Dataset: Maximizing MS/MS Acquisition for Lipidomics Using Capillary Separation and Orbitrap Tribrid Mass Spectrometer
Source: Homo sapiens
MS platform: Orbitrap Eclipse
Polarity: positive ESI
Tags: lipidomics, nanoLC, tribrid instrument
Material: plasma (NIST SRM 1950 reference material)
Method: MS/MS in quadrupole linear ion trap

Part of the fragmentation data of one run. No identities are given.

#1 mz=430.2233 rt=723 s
{peak(72.9510, 10) peak(73.9670, 5) peak(81.0760, 9) peak(85.0130, 5) peak(91.1190, 12) peak(99.0031, 8) peak(115.0100, 6) peak(119.0670, 91) peak(120.1520, 10) peak(123.0690, 24) peak(133.0330, 70) peak(134.0090, 46) peak(135.0450, 16) peak(147.1311, 5) peak(159.0380, 12) peak(167.0110, 11) peak(176.0531, 8) peak(202.0250, 6) peak(203.0181, 6) peak(205.1720, 6) peak(216.1301, 100) peak(279.0381, 7) peak(280.0630, 6) peak(341.7350, 6) peak(342.1741, 6) peak(359.0430, 15) peak(359.7670, 41) peak(360.1960, 30)}

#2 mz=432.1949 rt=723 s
{peak(119.1050, 68) peak(135.1331, 100) peak(147.0740, 12) peak(173.1131, 1) peak(281.1520, 14) peak(415.2630, 7)}

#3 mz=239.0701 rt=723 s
{peak(54.9611, 4) peak(56.9341, 14) peak(69.0390, 5) peak(70.9301, 4) peak(73.0321, 19) peak(81.0781, 6) peak(82.9880, 5) peak(88.9691, 7) peak(91.0551, 24) peak(95.0971, 9) peak(104.9850, 11) peak(109.0410, 9) peak(119.0530, 4) peak(121.1300, 3) peak(123.0730, 9) peak(133.1400, 7) peak(137.0231, 7) peak(147.0090, 5) peak(163.0600, 4) peak(165.0610, 6) peak(179.0220, 5) peak(182.9970, 3) peak(193.1271, 7) peak(197.1000, 3) peak(207.0980, 8) peak(211.1540, 4) peak(221.0840, 48) peak(239.0690, 100)}

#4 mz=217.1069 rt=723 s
{peak(77.0411, 18) peak(95.0380, 100) peak(105.0691, 15) peak(107.0900, 1) peak(140.9601, 34) peak(159.0100, 1) peak(163.0950, 1) peak(177.0610, 1) peak(191.1480, 1) peak(201.1090, 1) peak(203.1780, 2)}

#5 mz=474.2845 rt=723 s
{peak(58.9440, 4) peak(60.0331, 100) peak(69.0270, 2) peak(80.9631, 1) peak(83.0640, 1) peak(84.9270, 1) peak(99.0501, 2) peak(103.1061, 1) peak(107.0570, 1) peak(120.0160, 3) peak(123.0660, 5) peak(127.0940, 2) peak(129.1420, 2) peak(133.0540, 15) peak(135.0811, 24) peak(143.0800, 2) peak(147.0461, 3) peak(149.9391, 3) peak(151.1540, 1) peak(178.2190, 1) peak(202.0301, 2) peak(216.1580, 4) peak(248.0261, 1) peak(281.0130, 5) peak(400.2260, 2) peak(415.1670, 9) peak(415.5010, 6) peak(456.5000, 1)}

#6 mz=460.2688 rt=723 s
{peak(68.9330, 2) peak(91.0001, 4) peak(119.1090, 100) peak(120.1431, 51) peak(121.1400, 3) peak(129.1190, 4) peak(133.0240, 5) peak(135.0240, 23) peak(136.0390, 14) peak(147.0550, 4) peak(148.9750, 7) peak(150.8860, 2) peak(166.9900, 4) peak(168.9940, 3) peak(221.1221, 5) peak(223.1770, 5) peak(225.0110, 7) peak(226.0670, 3) peak(227.0000, 9) peak(239.0661, 6) peak(240.1090, 3) peak(241.1170, 5) peak(281.1960, 2) peak(282.0130, 3) peak(297.1900, 2) peak(299.1000, 3) peak(300.9490, 6) peak(416.1700, 6)}

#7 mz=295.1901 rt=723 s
{peak(54.9871, 1) peak(56.9831, 8) peak(69.0711, 3) peak(72.9840, 21) peak(81.0470, 3) peak(85.0470, 3) peak(91.0500, 22) peak(95.0291, 2) peak(96.9940, 9) peak(99.0571, 2) peak(107.1190, 3) peak(109.0321, 3) peak(123.1190, 3) peak(127.0421, 3) peak(133.1210, 82) peak(137.0040, 2) peak(151.0220, 4) peak(163.0370, 2) peak(165.0771, 2) peak(175.0290, 1) peak(179.1420, 1) peak(221.1400, 3) peak(225.0681, 100) peak(226.9521, 17) peak(228.8591, 2) peak(238.9840, 1) peak(249.0730, 1) peak(277.1851, 4)}

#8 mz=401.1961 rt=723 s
{peak(56.9381, 6) peak(70.9781, 2) peak(80.9921, 5) peak(95.1070, 6) peak(98.9810, 4) peak(105.1010, 70) peak(111.0601, 4) peak(119.0191, 100) peak(119.8381, 3) peak(121.1111, 7) peak(122.9461, 5) peak(129.1470, 4) peak(133.0350, 8) peak(134.9100, 5) peak(174.9120, 5) peak(197.0161, 2) peak(201.1501, 3) peak(224.9501, 2) peak(227.1760, 4) peak(231.1000, 7) peak(237.2290, 4) peak(289.3201, 4) peak(326.9220, 4) peak(334.6630, 2) peak(337.1671, 2) peak(345.1460, 28) peak(355.1851, 3) peak(365.3140, 3)}

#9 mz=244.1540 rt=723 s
{peak(54.9701, 85) peak(56.9320, 4) peak(57.9210, 6) peak(72.9541, 28) peak(81.0160, 4) peak(83.0751, 100) peak(85.0290, 19) peak(102.9980, 6) peak(111.9750, 14) peak(114.0041, 6) peak(117.0010, 4) peak(130.0070, 9) peak(131.9060, 8) peak(134.0030, 6) peak(141.1180, 7) peak(157.9660, 5) peak(159.9640, 40) peak(161.9570, 4) peak(169.9830, 8) peak(180.1881, 5) peak(187.9361, 7) peak(202.0291, 4) peak(212.0531, 5) peak(213.9590, 8) peak(216.0950, 35) peak(226.0961, 9) peak(231.8380, 4) peak(233.9210, 6)}

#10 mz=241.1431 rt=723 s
{peak(55.0040, 64) peak(56.9801, 100) peak(69.0240, 55) peak(70.9890, 32) peak(81.0130, 41) peak(83.0740, 34) peak(85.1150, 32) peak(91.0071, 26) peak(92.9991, 32) peak(95.0690, 58) peak(97.0250, 53) peak(105.0671, 24) peak(106.9891, 30) peak(109.0970, 44) peak(111.1270, 34) peak(121.0871, 47) peak(123.1090, 41) peak(135.0531, 23) peak(139.1720, 19) peak(143.0150, 31) peak(157.0241, 21) peak(158.9070, 19) peak(181.0661, 30) peak(185.2350, 23) peak(199.0610, 21) peak(213.1051, 28) peak(222.9360, 18) peak(223.2781, 20)}

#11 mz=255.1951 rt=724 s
{peak(55.0220, 31) peak(56.9090, 73) peak(69.0391, 62) peak(71.0370, 28) peak(80.9510, 24) peak(83.0960, 55) peak(90.9670, 19) peak(93.0750, 16) peak(95.0610, 40) peak(97.0720, 29) peak(98.9700, 19) peak(109.1170, 58) peak(111.1411, 24) peak(114.1001, 19) peak(121.0900, 23) peak(123.1590, 19) peak(135.0390, 35) peak(142.0280, 25) peak(149.1490, 34) peak(151.1211, 23) peak(156.9541, 26) peak(167.1561, 18) peak(181.0560, 31) peak(195.0860, 100) peak(199.1120, 68) peak(208.9640, 27) peak(227.2770, 19) peak(237.0610, 31)}

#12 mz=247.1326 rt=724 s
{peak(56.9520, 23) peak(69.0830, 38) peak(83.0941, 30) peak(95.0980, 28) peak(107.0200, 28) peak(109.1070, 45) peak(111.0840, 36) peak(115.0940, 30) peak(116.0171, 45) peak(119.1051, 49) peak(121.0490, 34) peak(133.1470, 100) peak(135.0191, 37) peak(149.0111, 24) peak(154.9110, 26) peak(157.0820, 25) peak(162.9800, 39) peak(173.1840, 31) peak(175.0190, 38) peak(177.0970, 23) peak(187.1451, 44) peak(189.0561, 22) peak(190.9611, 34) peak(201.1120, 28) peak(205.1751, 46) peak(218.9650, 32) peak(223.9390, 30) peak(229.1450, 82)}

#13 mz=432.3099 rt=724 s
{peak(134.1700, 1) peak(135.1480, 100) peak(147.0470, 12) peak(173.0741, 1) peak(281.1120, 13) peak(415.1950, 7)}

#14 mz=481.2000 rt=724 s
{peak(114.0250, 5) peak(114.9791, 5) peak(119.0610, 5) peak(123.1030, 7) peak(142.1690, 29) peak(147.9011, 4) peak(157.0460, 5) peak(183.1491, 4) peak(185.1030, 4) peak(227.8601, 7) peak(233.1771, 4) peak(291.1441, 6) peak(296.2421, 5) peak(298.2910, 5) peak(301.1250, 4) peak(312.7320, 6) peak(331.7900, 5) peak(333.8440, 5) peak(347.1490, 6) peak(348.1210, 14) peak(352.0860, 7) peak(397.9220, 4) peak(399.2630, 4) peak(423.9420, 6) peak(437.5070, 4) peak(440.0351, 11) peak(464.2420, 100) peak(464.9990, 4)}

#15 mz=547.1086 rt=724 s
{peak(73.8960, 3) peak(80.8780, 4) peak(116.0930, 10) peak(119.0350, 20) peak(132.9570, 100) peak(134.0410, 35) peak(135.1070, 3) peak(203.2440, 3) peak(212.9561, 3) peak(231.1141, 5) peak(307.3200, 3) peak(308.0400, 2) peak(344.7920, 4) peak(349.0770, 3) peak(351.1860, 2) peak(361.0580, 4) peak(367.3700, 3) peak(374.4070, 3) peak(403.3310, 3) peak(412.2430, 5) peak(415.2680, 3) peak(437.2740, 5) peak(441.1200, 2) peak(455.5270, 2) peak(477.3390, 3) peak(491.9701, 2) peak(513.3120, 3) peak(530.1720, 5)}

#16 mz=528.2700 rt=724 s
{peak(87.0671, 4) peak(99.0530, 4) peak(102.0920, 7) peak(114.0050, 100) peak(115.0581, 41) peak(119.0011, 23) peak(120.0050, 11) peak(120.9050, 7) peak(123.0600, 6) peak(132.9970, 6) peak(135.1301, 12) peak(135.9750, 4) peak(166.1240, 4) peak(184.0991, 7) peak(202.0710, 6) peak(203.1011, 4) peak(281.0861, 3) peak(310.0060, 5) peak(339.3940, 4) peak(345.0871, 4) peak(367.1121, 4) peak(435.0691, 4) peak(437.0070, 8) peak(437.4630, 5) peak(446.4271, 3) peak(462.8951, 3) peak(483.0791, 3) peak(511.3061, 15)}

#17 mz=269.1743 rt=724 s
{peak(56.9090, 11) peak(68.9820, 15) peak(70.9850, 5) peak(81.0171, 7) peak(82.9700, 8) peak(85.0310, 3) peak(99.0181, 100) peak(105.1140, 3) peak(107.0470, 5) peak(109.0730, 9) peak(119.0670, 3) peak(121.1501, 5) peak(123.1251, 10) peak(125.0540, 4) peak(135.0430, 5) peak(136.9760, 2) peak(142.9020, 2) peak(149.1031, 4) peak(152.9810, 2) peak(154.9031, 2) peak(162.9820, 3) peak(169.0031, 2) peak(170.9970, 2) peak(191.1740, 3) peak(209.1600, 5) peak(213.0420, 5) peak(241.0760, 2) peak(251.2460, 3)}

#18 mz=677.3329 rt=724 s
{peak(73.9870, 1) peak(118.9101, 3) peak(123.0700, 3) peak(136.8980, 1) peak(198.1711, 2) peak(228.8880, 1) peak(262.7240, 3) peak(263.0591, 100) peak(335.0530, 2) peak(337.0610, 2) peak(365.0231, 1) peak(376.1500, 1) peak(385.2921, 2) peak(389.2380, 1) peak(412.9870, 1) peak(431.2851, 2) peak(437.2050, 14) peak(441.2231, 2) peak(451.1400, 2) peak(471.1290, 1) peak(480.0231, 1) peak(487.0590, 1) peak(530.2850, 1) peak(531.5470, 2) peak(573.2991, 2) peak(589.5930, 1) peak(658.9690, 1) peak(659.2830, 2)}

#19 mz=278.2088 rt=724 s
{peak(57.0050, 65) peak(57.9130, 28) peak(68.9280, 14) peak(80.9650, 32) peak(97.0601, 22) peak(123.0951, 39) peak(123.9180, 17) peak(133.0911, 58) peak(134.0900, 87) peak(136.9830, 15) peak(157.9140, 19) peak(158.9791, 36) peak(161.0721, 21) peak(164.9601, 16) peak(166.1070, 28) peak(171.2040, 16) peak(175.9880, 18) peak(186.8670, 16) peak(190.2061, 15) peak(194.0910, 17) peak(199.1271, 19) peak(204.1080, 25) peak(220.9971, 25) peak(222.1180, 66) peak(236.2020, 100) peak(242.0440, 18) peak(250.1430, 27) peak(259.9401, 20)}

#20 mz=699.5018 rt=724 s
{peak(72.9420, 9) peak(91.1221, 9) peak(123.1651, 15) peak(148.9830, 46) peak(167.0840, 30) peak(202.0360, 14) peak(216.0750, 12) peak(221.1060, 81) peak(222.1030, 23) peak(225.0640, 100) peak(226.0110, 34) peak(227.0980, 10) peak(227.9351, 8) peak(239.0181, 100) peak(240.0191, 44) peak(280.9260, 9) peak(285.1200, 54) peak(294.9680, 58) peak(296.0950, 33) peak(298.1841, 21) peak(299.0980, 68) peak(300.0720, 37) peak(309.2350, 8) peak(312.8880, 12) peak(369.1100, 42) peak(370.0480, 36) peak(437.2050, 34) peak(699.4930, 80)}

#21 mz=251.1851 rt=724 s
{peak(56.9820, 47) peak(58.9521, 100) peak(59.9630, 34) peak(68.9990, 12) peak(81.0761, 13) peak(95.0760, 11) peak(98.9420, 27) peak(101.0471, 32) peak(109.0461, 14) peak(121.1640, 16) peak(122.1611, 13) peak(124.0260, 13) peak(136.1440, 9) peak(140.0210, 19) peak(148.9731, 34) peak(150.1510, 17) peak(150.9370, 10) peak(175.1341, 10) peak(180.1781, 14) peak(196.0170, 46) peak(207.1681, 16) peak(207.8180, 10) peak(209.0151, 15) peak(210.1360, 29) peak(224.1220, 35) peak(229.1070, 16) peak(234.1291, 26) peak(235.1390, 89)}

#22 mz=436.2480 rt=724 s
{peak(56.9420, 6) peak(66.9470, 7) peak(68.9111, 5) peak(84.9700, 7) peak(99.0570, 8) peak(102.0541, 6) peak(113.1020, 6) peak(119.0550, 58) peak(120.0310, 78) peak(121.0990, 32) peak(122.0401, 10) peak(123.0751, 17) peak(128.9931, 7) peak(135.0630, 18) peak(137.0780, 11) peak(138.0360, 6) peak(141.0201, 7) peak(181.1061, 5) peak(201.1820, 7) peak(202.2410, 10) peak(243.1861, 5) peak(324.1470, 5) peak(362.1290, 6) peak(390.3441, 6) peak(401.4550, 9) peak(418.2650, 8) peak(419.2971, 9) peak(436.2430, 100)}

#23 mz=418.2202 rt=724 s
{peak(91.0640, 1) peak(119.0500, 100) peak(120.0650, 88) peak(121.1100, 29) peak(122.0831, 4) peak(133.1580, 2) peak(134.1080, 2) peak(135.0780, 3) peak(136.0820, 2)}

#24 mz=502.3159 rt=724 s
{peak(70.0170, 1) peak(71.0020, 2) peak(88.0940, 100) peak(89.0461, 23) peak(119.0011, 18) peak(120.0320, 9) peak(121.0291, 3) peak(133.0550, 1) peak(135.0820, 3) peak(136.0540, 1) peak(148.9760, 2) peak(167.0330, 2) peak(299.0670, 3) peak(344.9011, 1) peak(408.9010, 1) peak(409.2770, 1) peak(415.0901, 2) peak(416.0370, 2) peak(467.3670, 1)}

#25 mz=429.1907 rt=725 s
{peak(57.0040, 2) peak(69.0271, 3) peak(71.0190, 2) peak(73.0510, 11) peak(81.0120, 4) peak(91.0880, 8) peak(99.0070, 19) peak(111.0810, 3) peak(119.0670, 21) peak(121.1130, 3) peak(122.0600, 2) peak(122.9960, 2) peak(128.9900, 3) peak(133.0551, 100) peak(140.1410, 2) peak(149.0700, 9) peak(167.0230, 7) peak(203.0540, 9) peak(204.1490, 8) peak(205.1950, 3) peak(208.9000, 4) peak(214.9550, 2) peak(225.0390, 2) peak(279.0640, 3) peak(324.9741, 3) peak(341.1120, 6) peak(343.0061, 2) peak(358.9011, 33)}

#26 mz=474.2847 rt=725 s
{peak(59.9580, 41) peak(60.9770, 4) peak(73.0600, 4) peak(81.0711, 2) peak(111.0641, 2) peak(119.0220, 100) peak(120.0700, 19) peak(123.1111, 7) peak(133.0120, 9) peak(135.0980, 11) peak(135.9140, 4) peak(148.9430, 2) peak(172.1511, 2) peak(195.0600, 2) peak(216.1141, 2) peak(266.1981, 2) peak(278.9011, 2) peak(282.2581, 2) peak(302.9980, 2) peak(303.3760, 2) peak(306.9961, 3) peak(334.1190, 2) peak(404.1730, 4) peak(416.4070, 5) peak(439.2401, 3) peak(457.1390, 3) peak(457.5070, 2) peak(458.3730, 2)}

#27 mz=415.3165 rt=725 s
{peak(119.0111, 100) peak(129.1320, 3) peak(133.1400, 21) peak(135.1351, 30) peak(147.0350, 1) peak(151.0260, 1)}

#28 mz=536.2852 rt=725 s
{peak(73.0330, 3) peak(90.9590, 5) peak(97.1230, 2) peak(104.0790, 7) peak(119.0280, 3) peak(121.9700, 47) peak(122.9930, 3) peak(148.9901, 17) peak(167.0551, 16) peak(184.0150, 4) peak(202.0660, 3) peak(216.0251, 4) peak(221.0680, 4) peak(223.0140, 4) peak(225.0920, 2) peak(227.0580, 2) peak(239.0701, 7) peak(280.9561, 11) peak(282.8130, 2) peak(284.1261, 3) peak(299.0041, 100) peak(300.9360, 2) peak(344.9790, 13) peak(359.0620, 13) peak(415.0911, 29) peak(464.8311, 2) peak(503.1840, 9) peak(518.1560, 3)}

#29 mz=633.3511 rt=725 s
{peak(84.1000, 11) peak(101.9050, 11) peak(121.0620, 10) peak(123.0800, 34) peak(133.1291, 15) peak(136.1280, 16) peak(159.0220, 22) peak(170.0950, 9) peak(176.0751, 9) peak(202.0820, 15) peak(215.8781, 65) peak(216.1790, 67) peak(283.9111, 9) peak(306.9320, 9) peak(359.1810, 10) peak(384.8320, 9) peak(391.7111, 9) peak(419.2520, 100) peak(437.0190, 19) peak(445.1971, 11) peak(453.1771, 11) peak(453.4790, 8) peak(485.3220, 15) peak(533.3590, 9) peak(539.1250, 11) peak(597.3910, 16) peak(614.9310, 10) peak(615.3950, 12)}

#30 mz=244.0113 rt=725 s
{peak(54.9661, 11) peak(69.0401, 46) peak(72.9840, 7) peak(83.1070, 11) peak(84.9870, 4) peak(94.1030, 4) peak(97.0560, 12) peak(98.9050, 7) peak(101.1061, 8) peak(109.1281, 5) peak(111.1160, 5) peak(113.9190, 15) peak(115.0650, 100) peak(122.9251, 8) peak(125.1001, 5) peak(131.9610, 4) peak(137.0730, 4) peak(147.0791, 6) peak(160.0870, 7) peak(161.0480, 6) peak(161.9211, 30) peak(164.1050, 5) peak(172.0801, 5) peak(189.0360, 6) peak(190.1680, 10) peak(204.0321, 7) peak(217.9591, 13) peak(229.0081, 5)}

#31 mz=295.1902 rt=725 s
{peak(56.9780, 9) peak(58.0241, 3) peak(59.0010, 3) peak(68.9540, 3) peak(72.9910, 25) peak(73.9960, 8) peak(74.9920, 2) peak(80.9660, 4) peak(85.0590, 2) peak(87.0331, 7) peak(90.9940, 25) peak(92.0420, 8) peak(96.9550, 7) peak(99.1111, 3) peak(109.0210, 3) peak(126.9460, 2) peak(128.0341, 3) peak(133.0230, 34) peak(134.0220, 43) peak(137.0940, 3) peak(151.0340, 2) peak(164.0040, 2) peak(222.1221, 3) peak(224.9730, 41) peak(225.9281, 100) peak(227.0150, 10) peak(228.0370, 17) peak(278.0370, 3)}

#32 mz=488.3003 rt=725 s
{peak(57.9660, 2) peak(73.9950, 45) peak(75.1010, 12) peak(76.0401, 11) peak(81.0161, 2) peak(101.9390, 7) peak(110.9680, 3) peak(119.0741, 100) peak(120.0370, 38) peak(121.1350, 6) peak(123.1590, 2) peak(129.0570, 4) peak(133.0190, 9) peak(135.0220, 27) peak(135.9320, 8) peak(146.9781, 3) peak(177.0530, 2) peak(184.0050, 2) peak(202.2260, 2) peak(281.1691, 3) peak(295.3410, 2) peak(390.1200, 2) peak(395.2151, 2) peak(416.2490, 2) peak(417.2361, 2) peak(419.9541, 2) peak(446.3030, 2) peak(472.2471, 3)}

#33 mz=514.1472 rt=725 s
{peak(83.0120, 13) peak(83.9970, 3) peak(101.0770, 46) peak(102.0671, 2) peak(111.0330, 1) peak(117.0360, 2) peak(119.1021, 100) peak(120.1561, 20) peak(121.0601, 23) peak(123.0560, 2) peak(129.0300, 2) peak(133.0271, 2) peak(135.0280, 4) peak(136.0610, 3) peak(225.0100, 10) peak(237.0551, 1) peak(241.0430, 1) peak(281.1511, 1) peak(282.0901, 3) peak(306.1280, 1) peak(317.0591, 8) peak(379.1680, 2) peak(415.2410, 2) peak(416.1480, 7) peak(421.0830, 15) peak(437.3651, 2) peak(439.1090, 1) peak(469.1240, 9)}

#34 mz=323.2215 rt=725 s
{peak(56.8981, 72) peak(58.8950, 30) peak(81.0580, 39) peak(82.9980, 28) peak(96.9490, 28) peak(98.9710, 90) peak(107.0150, 31) peak(109.1150, 47) peak(115.0141, 58) peak(121.0480, 44) peak(123.0551, 93) peak(132.9160, 34) peak(137.1020, 26) peak(144.9281, 26) peak(167.2090, 25) peak(171.0361, 25) peak(173.0721, 27) peak(185.1100, 27) peak(191.1201, 29) peak(207.1350, 34) peak(217.1481, 35) peak(245.0830, 28) peak(263.2460, 100) peak(276.9431, 32) peak(287.2831, 32) peak(291.3011, 45) peak(295.1480, 29) peak(305.2250, 81)}

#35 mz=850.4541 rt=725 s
{peak(77.0251, 20) peak(85.0570, 44) peak(100.0060, 21) peak(107.0791, 40) peak(119.0071, 100) peak(120.0100, 44) peak(121.0670, 20) peak(123.1451, 40) peak(125.0520, 19) peak(135.9990, 22) peak(149.0780, 22) peak(157.9980, 28) peak(315.0600, 22) peak(337.0700, 25) peak(367.3681, 19) peak(379.3681, 33) peak(414.9880, 22) peak(418.1190, 38) peak(419.3741, 69) peak(419.9460, 19) peak(436.8580, 24) peak(438.3040, 27) peak(458.4500, 23) peak(485.3141, 20) peak(552.1350, 40) peak(729.6000, 36) peak(733.3410, 24) peak(802.4110, 36)}

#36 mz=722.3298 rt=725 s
{peak(97.0690, 6) peak(99.0261, 4) peak(120.9150, 3) peak(138.8310, 3) peak(139.1370, 3) peak(184.1400, 7) peak(201.9990, 3) peak(243.2030, 4) peak(301.2660, 5) peak(308.3670, 4) peak(353.1631, 4) peak(361.2430, 3) peak(377.1640, 5) peak(408.4560, 6) peak(436.8630, 7) peak(437.2260, 100) peak(438.2770, 15) peak(439.3581, 6) peak(439.7050, 7) peak(464.0270, 6) peak(495.3461, 4) peak(528.9370, 3) peak(579.5950, 5) peak(602.4780, 4) peak(606.1711, 4) peak(616.2410, 5) peak(633.6750, 4) peak(637.0660, 5)}

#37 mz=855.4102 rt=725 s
{peak(82.9260, 11) peak(119.0421, 55) peak(132.9770, 32) peak(261.1120, 10) peak(278.8130, 10) peak(286.9910, 10) peak(294.9300, 8) peak(339.0251, 9) peak(372.7930, 10) peak(412.8330, 9) peak(436.8020, 19) peak(437.2401, 100) peak(437.8061, 28) peak(438.2060, 11) peak(438.7161, 12) peak(439.1020, 56) peak(439.5000, 45) peak(440.1100, 62) peak(440.4640, 16) peak(441.1380, 35) peak(468.2421, 9) peak(473.4971, 9) peak(513.4630, 14) peak(567.5850, 12) peak(583.5360, 12) peak(702.4430, 17) peak(777.5530, 14) peak(836.8930, 14)}

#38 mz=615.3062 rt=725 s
{peak(81.0630, 7) peak(102.0971, 7) peak(119.0171, 100) peak(123.0960, 22) peak(132.9040, 9) peak(135.0250, 42) peak(180.9760, 11) peak(200.2170, 10) peak(201.1300, 25) peak(202.0411, 7) peak(215.9851, 10) peak(297.0660, 7) peak(298.1461, 6) peak(311.0320, 8) peak(323.1970, 9) peak(337.1590, 5) peak(357.1100, 5) peak(358.1931, 5) peak(401.1680, 15) peak(415.2060, 5) peak(470.7570, 5) peak(471.2860, 6) peak(501.0850, 7) peak(535.7050, 5) peak(544.3370, 5) peak(579.3290, 6) peak(588.4871, 5) peak(597.2060, 12)}

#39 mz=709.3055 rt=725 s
{peak(102.0361, 4) peak(114.9910, 4) peak(164.8821, 6) peak(233.0091, 8) peak(273.0700, 6) peak(293.9420, 4) peak(294.3030, 5) peak(295.1150, 100) peak(297.3420, 4) peak(347.1530, 4) peak(358.9990, 8) peak(371.4010, 4) peak(377.1220, 4) peak(431.2390, 4) peak(437.2941, 51) peak(438.2560, 10) peak(439.3010, 5) peak(460.4590, 4) peak(466.2680, 5) peak(550.1641, 6) peak(593.2590, 6) peak(641.0891, 5) peak(645.3880, 4) peak(645.6920, 4) peak(649.1000, 5) peak(652.9340, 4) peak(663.4560, 4) peak(681.4080, 4)}

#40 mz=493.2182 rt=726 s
{peak(68.9890, 15) peak(80.9611, 3) peak(91.0520, 7) peak(99.0020, 3) peak(107.0460, 3) peak(110.9810, 4) peak(118.0921, 6) peak(119.0411, 100) peak(121.1401, 3) peak(129.1080, 16) peak(133.1120, 19) peak(134.0190, 10) peak(135.0580, 21) peak(147.0630, 26) peak(150.0231, 6) peak(180.0240, 7) peak(196.0250, 7) peak(202.2061, 3) peak(261.1431, 3) peak(266.1850, 7) peak(278.1230, 3) peak(279.0880, 13) peak(281.1900, 4) peak(296.9751, 3) peak(430.1381, 7) peak(446.9171, 3) peak(475.1230, 4) peak(476.3191, 6)}

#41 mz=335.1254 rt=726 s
{peak(57.0150, 25) peak(81.0110, 22) peak(85.0700, 36) peak(89.1161, 29) peak(95.0730, 32) peak(97.0511, 18) peak(102.1150, 32) peak(109.0690, 16) peak(121.0551, 100) peak(131.0570, 14) peak(133.1671, 16) peak(147.1200, 13) peak(149.0800, 97) peak(152.9490, 15) peak(165.0160, 19) peak(179.0761, 15) peak(195.0631, 27) peak(201.1080, 20) peak(201.9840, 36) peak(202.7771, 13) peak(203.1470, 20) peak(241.0870, 64) peak(257.2950, 20) peak(275.1171, 22) peak(289.0800, 15) peak(294.0260, 26) peak(317.1670, 51) peak(318.1850, 15)}

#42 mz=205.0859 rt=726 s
{peak(54.9460, 28) peak(69.0310, 11) peak(70.9780, 9) peak(81.1080, 14) peak(82.9931, 13) peak(85.8780, 8) peak(87.0390, 7) peak(90.9680, 9) peak(97.0560, 12) peak(99.9200, 7) peak(108.0890, 9) peak(111.0210, 12) peak(119.0511, 23) peak(121.0730, 18) peak(121.9610, 10) peak(135.0561, 13) peak(135.9991, 6) peak(139.0520, 7) peak(143.9730, 6) peak(146.1120, 7) peak(149.9700, 43) peak(159.9030, 6) peak(163.9030, 85) peak(164.9890, 100) peak(178.0950, 22) peak(188.0991, 33) peak(190.9681, 12) peak(205.0841, 11)}

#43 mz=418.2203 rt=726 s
{peak(56.8931, 28) peak(68.9420, 3) peak(71.0240, 84) peak(80.9140, 2) peak(85.0990, 49) peak(91.0181, 3) peak(99.0221, 2) peak(107.0270, 2) peak(119.1551, 81) peak(120.0670, 91) peak(121.0380, 36) peak(121.9890, 7) peak(123.0960, 2) peak(136.0390, 3) peak(142.0291, 3) peak(149.0500, 100) peak(163.0720, 2) peak(167.1090, 4) peak(202.1131, 5) peak(243.1510, 2) peak(277.2610, 1) peak(313.2691, 2) peak(317.0081, 2) peak(319.1560, 2) peak(356.2270, 3) peak(373.3260, 3) peak(383.1501, 2) peak(401.2080, 4)}

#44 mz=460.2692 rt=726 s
{peak(73.0540, 16) peak(91.1060, 13) peak(119.0820, 18) peak(120.0640, 8) peak(123.0201, 2) peak(133.1131, 2) peak(134.9750, 4) peak(136.0520, 2) peak(149.0140, 12) peak(149.8750, 2) peak(150.8660, 1) peak(167.1000, 12) peak(167.9910, 2) peak(184.1641, 3) peak(222.9550, 2) peak(225.0120, 6) peak(228.0240, 2) peak(239.0521, 1) peak(298.0001, 2) peak(301.9770, 2) peak(325.1190, 1) peak(328.0811, 2) peak(341.0110, 16) peak(343.0010, 5) peak(359.0020, 100) peak(429.1440, 33) peak(444.8040, 3) peak(445.1780, 4)}

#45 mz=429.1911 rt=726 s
{peak(69.0420, 9) peak(72.9240, 11) peak(85.0611, 5) peak(98.9900, 16) peak(105.0661, 5) peak(118.0920, 11) peak(119.0540, 100) peak(120.0540, 13) peak(123.0780, 21) peak(132.9960, 65) peak(134.0840, 43) peak(135.1350, 13) peak(144.8300, 6) peak(148.9590, 9) peak(159.0110, 10) peak(167.0090, 6) peak(168.1191, 4) peak(202.1280, 5) peak(216.0560, 84) peak(261.0670, 5) peak(279.0970, 13) peak(281.3020, 4) peak(298.0370, 5) peak(325.9070, 6) peak(342.1490, 4) peak(359.0830, 13) peak(359.8340, 20) peak(360.2430, 21)}

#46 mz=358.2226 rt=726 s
{peak(54.9821, 5) peak(81.0340, 2) peak(85.0900, 1) peak(99.1161, 100) peak(135.0470, 4) peak(161.0791, 6) peak(191.1080, 31) peak(225.1451, 5) peak(269.1940, 12)}

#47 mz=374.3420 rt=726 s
{peak(80.9641, 47) peak(83.9720, 29) peak(86.1090, 57) peak(91.1180, 30) peak(91.9940, 23) peak(92.9410, 23) peak(95.0670, 40) peak(123.1190, 94) peak(143.0040, 36) peak(145.1280, 23) peak(160.9811, 20) peak(164.9951, 41) peak(170.9830, 22) peak(173.9871, 19) peak(176.1281, 38) peak(184.0141, 38) peak(185.1240, 41) peak(189.2120, 24) peak(194.1160, 45) peak(202.0920, 67) peak(203.1010, 20) peak(210.0701, 20) peak(211.2171, 23) peak(216.1641, 21) peak(250.1111, 33) peak(286.0470, 22) peak(287.8621, 35) peak(356.1790, 100)}

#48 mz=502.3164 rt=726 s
{peak(72.0231, 9) peak(72.9680, 3) peak(74.0460, 4) peak(89.0790, 25) peak(89.9921, 100) peak(90.8871, 3) peak(115.0111, 2) peak(119.0520, 57) peak(119.9930, 6) peak(121.1141, 7) peak(123.0440, 3) peak(124.0650, 2) peak(132.9830, 7) peak(135.0680, 8) peak(149.0460, 5) peak(174.0401, 5) peak(216.1271, 3) peak(263.1190, 2) peak(281.1411, 3) peak(290.1611, 5) peak(298.9701, 3) peak(300.0950, 5) peak(335.0811, 2) peak(410.0181, 2) peak(416.9311, 2) peak(444.1650, 2) peak(469.3480, 3) peak(486.2110, 4)}

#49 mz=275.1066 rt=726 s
{peak(56.9950, 23) peak(70.9960, 12) peak(81.0000, 10) peak(83.1170, 12) peak(84.9630, 13) peak(88.0401, 9) peak(88.9270, 10) peak(95.0500, 25) peak(102.0811, 11) peak(105.0150, 100) peak(109.0190, 17) peak(120.8741, 18) peak(123.1200, 15) peak(131.0870, 10) peak(135.0240, 13) peak(141.0051, 12) peak(148.9720, 13) peak(161.0600, 11) peak(165.0290, 9) peak(173.0470, 17) peak(187.0510, 9) peak(197.1000, 56) peak(215.0990, 16) peak(217.1610, 12) peak(218.9610, 14) peak(229.0481, 18) peak(233.2360, 16) peak(257.0900, 44)}

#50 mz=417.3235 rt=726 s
{peak(91.1090, 1) peak(120.1111, 100) peak(121.0960, 26) peak(133.0811, 2) peak(134.0421, 1) peak(135.0450, 3) peak(136.0430, 2)}

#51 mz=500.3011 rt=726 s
{peak(74.0610, 13) peak(84.0140, 12) peak(86.0790, 100) peak(101.9920, 8) peak(119.0661, 30) peak(123.1471, 22) peak(142.1000, 8) peak(182.9211, 7) peak(201.9740, 8) peak(203.9900, 7) peak(211.0801, 9) peak(225.1470, 8) peak(247.1910, 7) peak(248.9951, 7) peak(263.1451, 8) peak(286.0270, 7) peak(326.1020, 8) peak(335.2280, 9) peak(343.3220, 12) peak(350.9240, 14) peak(356.1190, 13) peak(399.1141, 7) peak(400.8960, 13) peak(416.1430, 7) peak(440.7450, 9) peak(455.1110, 12) peak(473.2050, 11) peak(483.2130, 43)}
